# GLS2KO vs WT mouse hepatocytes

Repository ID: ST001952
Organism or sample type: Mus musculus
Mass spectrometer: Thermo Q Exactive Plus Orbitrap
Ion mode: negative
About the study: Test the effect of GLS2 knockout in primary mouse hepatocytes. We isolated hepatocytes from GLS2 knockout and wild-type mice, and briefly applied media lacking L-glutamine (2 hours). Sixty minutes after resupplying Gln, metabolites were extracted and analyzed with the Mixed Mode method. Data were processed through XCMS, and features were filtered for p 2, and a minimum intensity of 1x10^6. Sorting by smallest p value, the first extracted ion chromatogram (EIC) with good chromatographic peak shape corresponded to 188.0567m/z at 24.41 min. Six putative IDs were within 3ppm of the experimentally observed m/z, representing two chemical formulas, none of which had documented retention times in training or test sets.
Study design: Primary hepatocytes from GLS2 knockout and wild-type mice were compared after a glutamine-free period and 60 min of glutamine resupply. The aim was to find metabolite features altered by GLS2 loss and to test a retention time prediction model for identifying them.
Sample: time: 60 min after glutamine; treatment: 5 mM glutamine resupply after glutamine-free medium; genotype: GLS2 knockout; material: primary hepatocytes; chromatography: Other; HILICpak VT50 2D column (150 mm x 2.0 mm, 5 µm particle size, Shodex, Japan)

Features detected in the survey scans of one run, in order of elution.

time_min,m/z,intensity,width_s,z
48.44,209.1548,5.3e4,9,-
48.44,211.0977,4.9e4,9,-
48.45,126.7586,3.5e5,8,-
48.45,251.0926,3.2e5,6,1
48.45,126.8852,8.5e4,5,-
48.45,126.9241,5.9e4,4,-
48.45,201.1133,5.1e4,8,-
48.47,207.1028,1.6e5,6,1
48.47,126.9260,5.4e4,6,-
48.48,228.9941,7.1e4,14,-
48.50,100.9337,2.9e5,11,-
48.50,121.0296,5.6e4,23,-
48.50,173.1183,5.5e4,11,-
48.51,177.0922,5.4e4,6,-
48.54,323.9718,1.7e5,16,1
48.54,289.7437,1.6e5,13,-
48.54,287.7466,1.5e5,13,-
48.54,194.8925,1.1e5,15,-
48.56,184.8637,7.1e4,14,-
48.57,100.9336,3.9e5,9,-
48.57,115.9208,1.5e5,23,-
48.57,98.0248,7.2e4,40,-
48.57,126.2140,6.2e4,13,-
48.57,127.6019,6.1e4,11,-
48.57,134.8946,5.6e4,30,-
48.57,190.8848,5.0e4,26,-
48.59,91.0037,3.9e5,107,-
48.59,127.0512,2.7e5,10,-
48.59,116.0354,2.0e5,47,1
48.59,144.9234,1.5e5,27,-
48.59,115.0037,1.3e5,57,1
48.59,72.9931,1.1e5,20,-
48.59,172.9105,1.1e5,26,-
48.59,128.9595,7.1e4,29,-
48.59,130.0508,6.4e4,40,-
48.59,158.0823,6.0e4,43,-
48.59,196.9106,5.9e4,14,-
48.60,83.0251,3.1e5,60,-
48.60,116.0255,9.4e4,43,-
48.60,65.0145,7.5e4,13,-
48.60,473.8660,6.7e4,13,-
48.60,117.0206,6.0e4,32,-
48.60,143.0363,5.0e4,35,-
48.60,93.0207,4.9e4,35,-
48.62,68.0142,1.1e5,20,-
48.63,209.0819,6.4e4,5,-
48.65,106.0411,1.8e5,61,-
48.65,223.0976,1.0e5,6,1
48.66,128.0352,3.6e5,44,1
48.66,211.8827,1.1e5,20,-
48.66,436.6493,7.4e4,16,-
48.66,156.0667,6.2e4,45,-
48.66,126.2131,6.1e4,12,-
48.72,100.9337,3.8e5,4,-
48.72,292.7733,1.1e5,20,-
48.72,76.0121,1.1e5,12,-
48.72,98.8485,9.7e4,4,-
48.72,74.9424,5.5e4,4,-
48.74,127.0513,3.1e5,4,-
48.74,134.0472,1.7e5,189,-
48.74,99.0496,6.6e4,4,-
48.77,68.0142,9.6e4,4,-
48.77,65.0145,8.4e4,10,-
48.78,100.9337,2.6e5,3,-
48.79,126.9245,6.3e4,5,-
48.82,356.8971,3.6e5,27,-
48.82,372.9365,3.0e5,33,-
48.82,270.8122,3.0e5,34,-
48.82,108.0204,1.7e5,122,-
48.82,68.0142,1.1e5,5,-
48.82,426.9685,1.1e5,4,-
48.82,126.9252,8.8e4,10,-
48.82,127.6024,6.8e4,5,-
48.82,126.9518,5.4e4,17,-
48.82,142.0509,5.1e4,61,-
48.84,126.8850,8.3e4,6,-
48.91,68.0142,1.0e5,9,-
48.91,126.9256,7.1e4,4,-
48.91,68.9958,6.3e4,11,-
48.91,126.8583,5.9e4,19,-
48.91,126.8863,5.0e4,4,-
48.94,126.9252,9.3e4,4,-
48.96,126.7588,2.9e5,14,-
48.96,429.9024,2.0e5,28,1
48.96,379.6827,1.5e5,13,-
48.96,289.7436,1.5e5,15,-
48.96,287.7466,1.5e5,15,-
48.96,250.8403,1.3e5,28,-
48.96,471.6182,1.1e5,17,-
48.96,126.8852,9.8e4,5,-
48.96,381.6797,8.4e4,14,-
48.96,413.9439,5.4e4,20,-
48.97,65.0145,1.3e5,11,-
48.98,100.9337,1.9e5,6,-
49.01,98.8491,6.0e4,11,-
49.03,242.9897,1.8e5,7,1
49.03,370.9128,1.2e5,23,-
49.03,127.0521,1.1e5,14,-
49.03,68.9958,1.1e5,7,-
49.03,227.8305,7.5e4,36,-
49.04,65.0145,1.6e5,7,-
49.06,339.2004,3.3e5,6,1
49.06,99.0496,1.9e5,6,-
49.06,98.8483,1.6e5,10,-
49.06,101.0496,5.7e4,6,-
49.06,100.8422,5.4e4,7,-
49.07,265.1478,2.2e5,4,1
49.07,299.8754,1.4e5,28,-
49.07,337.7401,1.2e5,24,1
49.07,369.9539,1.1e5,18,-
49.07,313.8910,8.2e4,26,-
49.07,146.9875,5.8e4,5,-
49.07,303.2000,5.7e4,5,1
49.08,126.9515,6.6e4,18,-
49.13,328.9101,3.6e5,23,-
49.13,127.0509,3.6e5,4,-
49.13,98.8483,2.2e5,4,-
49.13,127.0148,1.8e5,50,-
49.13,212.9793,1.5e5,7,-
49.13,68.9957,1.0e5,5,-
49.13,100.8422,7.3e4,4,-
49.13,526.1856,5.8e4,10,1
49.16,65.0145,1.5e5,10,-
49.16,68.0142,9.0e4,13,-
49.16,127.6019,6.8e4,12,-
49.17,126.2134,6.9e4,22,-
49.17,194.9887,5.3e4,7,-
49.17,349.9546,5.0e4,6,-
49.19,126.7588,3.9e5,7,-
49.19,118.0048,1.6e5,5,1
49.19,149.9945,6.0e4,8,-
49.19,82.9542,5.2e4,14,-
49.20,127.6025,5.8e4,12,-
49.26,65.0144,1.4e5,18,-
49.26,328.9409,8.7e4,12,-
49.27,274.0334,9.4e4,15,-
49.27,314.9695,5.5e4,17,-
49.29,98.9625,7.6e4,6,-
49.29,105.9603,6.7e4,4,-
49.29,126.9247,6.0e4,4,-
49.29,126.8846,5.9e4,6,-
49.30,98.9350,8.8e4,4,-
49.30,98.9808,5.2e4,6,-
49.31,82.9542,8.7e4,5,-
49.33,269.1311,1.0e5,7,1
49.33,317.0244,7.0e4,23,-
49.36,315.9635,3.5e5,14,-
49.36,448.6498,2.5e5,18,-
49.36,327.9820,2.2e5,14,1
49.36,98.9174,7.2e4,5,-
49.37,300.9848,9.1e4,8,-
49.37,84.9512,6.6e4,5,-
49.37,302.9818,6.5e4,8,-
49.39,377.9844,1.2e5,15,-
49.40,98.9168,2.5e5,6,-
49.40,98.9686,6.1e4,7,-
49.41,99.1896,1.7e5,3,-
49.41,198.9055,1.5e5,8,-
49.43,101.0502,3.6e5,3,-
49.43,243.9632,2.9e5,8,-
49.43,304.0202,2.6e5,5,-
49.43,100.9316,2.3e5,5,-
49.43,314.0416,1.9e5,8,1
49.43,245.9603,1.7e5,7,-
49.43,257.9790,1.6e5,7,-
49.43,320.0151,1.5e5,20,-
49.43,259.9758,1.4e5,7,-
49.43,200.9025,1.3e5,7,-
49.43,100.9606,1.2e5,6,-
49.43,100.9127,1.2e5,5,-
49.43,100.9789,9.5e4,7,-
49.43,101.4406,9.1e4,4,-
49.43,271.5358,6.9e4,5,-
49.43,376.9908,5.8e4,16,1
49.43,319.0214,5.8e4,13,1
49.44,99.4290,3.0e5,4,-
49.44,98.4726,2.9e5,4,-
49.44,100.9598,1.9e5,5,-
49.44,100.4550,9.9e4,7,-
49.44,272.4525,6.6e4,7,-
49.45,99.4284,1.7e5,8,-
49.45,98.4731,1.6e5,7,-
49.47,98.9814,1.9e5,7,-
49.47,100.4554,5.9e4,10,-
49.47,101.4400,5.8e4,9,-
49.54,327.9820,2.5e5,10,-
49.57,224.8815,6.6e4,10,-
49.58,328.9407,1.5e5,10,-
49.58,563.5549,9.4e4,31,-
49.58,329.9790,8.0e4,9,-
49.58,341.9977,5.4e4,7,-
49.60,68.9958,1.2e5,8,-
49.60,274.0334,1.1e5,14,-
49.63,127.6018,9.5e4,6,-
49.63,126.2136,8.8e4,6,-
49.64,68.9958,1.4e5,5,-
49.67,126.9253,6.5e4,7,-
49.68,250.8403,1.4e5,17,-
49.68,65.0145,1.3e5,5,-
49.68,107.0251,5.7e4,11,-
49.70,226.8303,2.8e5,44,-
49.70,99.0496,2.6e5,4,-
49.70,328.5134,1.3e5,4,-
49.70,127.6025,9.9e4,4,-
49.70,101.0496,8.7e4,4,-
49.71,98.8484,1.8e5,4,-
49.71,327.3000,1.0e5,5,-
49.73,126.9514,9.4e4,7,-
49.73,99.0502,7.5e4,5,-
49.74,127.0519,3.5e5,4,-
49.77,65.0145,1.4e5,6,-
49.79,102.0560,1.4e5,9,-
49.80,126.8847,1.7e5,6,-
49.80,126.9515,1.0e5,8,-
49.80,126.8576,6.4e4,8,-
49.84,127.0517,3.2e5,7,-
49.84,115.0037,1.8e5,39,-
49.84,327.3001,1.4e5,7,-
49.84,98.8487,1.2e5,5,-
49.84,189.9007,9.8e4,23,-
49.84,101.0243,9.3e4,31,-
49.87,99.0495,7.9e4,10,-
49.88,316.7393,1.0e5,40,-
49.88,413.9438,8.5e4,26,-
49.88,340.9022,8.0e4,29,-
49.90,126.9248,2.0e5,9,-
49.90,586.8895,1.8e5,28,-
49.90,126.8585,1.3e5,13,-
49.90,126.2141,1.3e5,9,-
49.90,170.9969,4.9e4,22,-
49.93,126.8849,2.5e5,6,-
49.93,126.7596,2.2e5,12,-
49.93,126.9258,2.2e5,5,-
49.93,102.0560,1.4e5,21,-
49.94,83.0251,2.2e5,47,1
49.94,126.2133,1.6e5,10,-
49.94,126.9255,9.9e4,6,-
49.94,449.6500,9.2e4,28,-
49.94,172.9104,5.5e4,3,-
49.96,126.8854,2.3e5,6,-
49.96,126.5563,7.8e4,11,-
49.97,318.7376,5.2e4,38,-
49.98,327.3000,1.7e5,3,-
50.01,127.2544,8.4e4,15,-
50.03,126.7598,2.3e5,3,-
50.04,142.0509,4.9e4,50,-
50.06,127.2543,7.7e4,9,-
50.06,111.0200,6.6e4,56,-
50.07,384.9283,9.1e4,53,-
50.07,126.8752,5.8e4,10,-
50.08,362.7146,2.7e5,26,-
50.08,126.9514,1.9e5,14,-
50.08,126.2138,1.8e5,5,-
50.08,160.0615,5.2e4,34,-
50.10,126.8578,1.5e5,7,-
50.10,302.9931,8.4e4,22,-
50.10,126.9194,5.7e4,11,-
50.11,360.7149,2.6e5,26,-
50.11,68.0142,8.4e4,22,-
50.13,330.8082,5.2e4,23,-
50.13,325.0440,5.1e4,10,-
50.14,126.7593,3.1e5,4,-
50.17,327.3033,1.1e5,4,-
50.17,343.9015,9.3e4,40,-
50.18,91.0037,3.9e5,41,-
50.18,328.5133,3.0e5,6,-
50.18,65.0144,1.5e5,25,-
50.18,342.5688,1.1e5,9,-
50.18,101.0244,8.8e4,21,-
50.18,99.0498,8.1e4,6,-
50.20,327.2995,2.3e5,4,-
50.20,341.2763,8.6e4,4,-
50.20,98.8483,5.9e4,5,-
50.21,126.9200,5.8e4,14,-
50.27,127.6024,2.2e5,19,-
50.27,126.9519,2.1e5,8,-
50.27,126.8808,5.6e4,7,-
50.28,328.5136,2.8e5,5,-
50.28,126.8847,2.8e5,5,-
50.28,126.2130,1.8e5,18,-
50.28,156.0303,1.4e5,26,-
50.28,342.5685,1.0e5,5,-
50.34,126.9246,2.5e5,7,-
50.35,126.8577,1.7e5,8,-
50.38,327.3036,1.0e5,9,-
50.41,126.9257,3.6e5,9,-
50.41,126.2132,3.2e5,8,-
50.41,328.5169,1.1e5,13,-
50.43,126.9507,1.7e5,5,-
50.45,529.8666,1.2e5,21,-
50.45,315.9632,5.0e4,8,-
50.45,314.8944,5.0e4,4,-
50.46,126.9516,3.8e5,5,-
50.46,327.8220,8.1e4,5,-
50.48,327.9889,7.9e4,8,-
50.49,337.7399,1.4e5,58,-
50.49,342.9198,1.1e5,20,-
50.49,330.8086,9.6e4,16,-
50.49,116.0255,6.2e4,4,-
50.50,126.5578,6.3e4,5,-
50.52,165.0193,1.1e5,25,-
50.52,111.0200,8.0e4,15,-
50.52,329.9132,5.1e4,17,-
50.54,127.6030,1.0e5,9,-
50.56,127.2543,3.1e5,11,-
50.56,126.2127,1.9e5,4,-
50.56,342.5691,1.8e5,5,-
50.56,327.3041,1.3e5,4,-
50.56,830.9961,1.0e5,40,-
50.56,127.2526,7.7e4,9,-
50.56,126.8423,7.1e4,10,-
50.56,356.6248,5.7e4,9,-
50.56,194.8924,5.6e4,11,-
50.56,381.4739,5.6e4,6,-
50.57,327.2998,3.6e5,5,-
50.57,341.2762,1.5e5,5,-
50.57,355.2519,6.3e4,3,-
50.57,328.1005,5.7e4,8,-
50.58,413.9437,7.5e4,7,-
50.58,325.0439,6.1e4,6,-
50.61,119.0350,6.9e4,5,-
50.61,242.9898,5.9e4,12,-
50.63,126.9193,2.9e5,8,-
50.63,126.9343,2.7e5,11,-
50.63,888.6236,2.4e5,41,-
50.63,328.9042,2.2e5,36,-
50.63,126.9288,9.5e4,24,-
50.63,126.9676,8.1e4,7,-
50.63,72.9931,7.9e4,4,-
50.63,121.0295,6.8e4,10,-
50.63,126.2053,6.4e4,7,-
50.63,98.0247,6.0e4,10,-
50.64,126.9248,3.7e5,3,-
50.65,673.8511,5.9e4,16,-
50.67,126.2904,7.0e4,9,-
50.68,126.5570,3.2e5,6,-
50.69,310.9012,1.0e5,4,-
50.69,325.0421,9.1e4,13,-
50.69,126.8662,7.6e4,15,-
50.69,126.5585,7.0e4,18,-
50.71,126.9355,1.9e5,6,-
50.71,126.8425,6.7e4,12,-
50.72,127.2552,1.5e5,14,-
50.72,126.0314,7.0e4,11,-
50.72,702.8406,6.2e4,15,-
50.73,126.8767,2.0e5,4,-
50.73,126.8570,1.9e5,5,-
50.73,413.9439,7.6e4,7,-
50.73,126.8111,5.6e4,7,-
50.75,127.2547,3.1e5,7,-
50.79,88.0040,5.6e4,4,-
50.80,328.5130,2.8e5,6,-
50.80,253.8095,1.9e5,20,-
50.80,342.5677,1.1e5,13,-
50.80,381.4730,7.6e4,7,-
50.82,172.9105,2.9e5,26,-
50.82,379.9556,8.5e4,16,-
50.82,710.3957,6.2e4,17,-
50.83,314.8944,5.8e4,7,-
50.85,127.2544,3.9e5,6,-
50.85,328.5177,9.8e4,16,-
50.85,355.2524,6.2e4,12,-
50.86,126.8756,2.6e5,9,-
50.86,126.9349,2.5e5,6,-
50.87,126.8586,3.4e5,9,-
50.90,327.9923,7.1e4,7,-
50.90,88.0040,6.5e4,2,-
50.90,102.0197,6.3e4,39,-
50.90,97.3862,6.2e4,5,-
50.93,330.8089,8.5e4,8,-
50.94,327.3004,3.4e5,12,-
50.94,341.2767,1.2e5,16,-
50.94,337.7398,1.0e5,16,-
50.94,343.9016,9.2e4,6,-
50.94,327.9887,7.6e4,5,-
50.94,330.8112,6.0e4,11,-
50.94,210.8665,5.8e4,5,-
50.94,702.8406,4.9e4,7,-
50.96,645.8179,2.4e5,36,-
50.96,472.8459,1.7e5,8,-
50.96,529.8665,1.7e5,7,-
50.96,126.8591,1.6e5,3,-
50.96,116.0354,1.1e5,32,-
50.96,327.8224,9.1e4,5,-
50.96,430.9059,5.4e4,9,-
50.96,328.1007,5.0e4,6,-
50.97,126.9510,1.7e5,4,-
50.97,310.9012,1.0e5,35,-
51.00,127.0148,1.1e5,34,-
51.00,126.9348,5.1e4,9,-
51.03,313.9663,1.6e5,15,-
51.03,68.9958,5.0e4,8,-
51.04,117.0194,1.9e5,95,-
51.04,315.9633,5.5e4,14,-
51.04,126.9341,5.1e4,5,-
51.06,83.0251,3.7e5,30,-
51.06,126.7596,2.0e5,10,-
51.06,126.9525,7.3e4,7,-
51.07,87.0088,7.6e4,446,-
51.08,126.7599,1.6e5,4,-
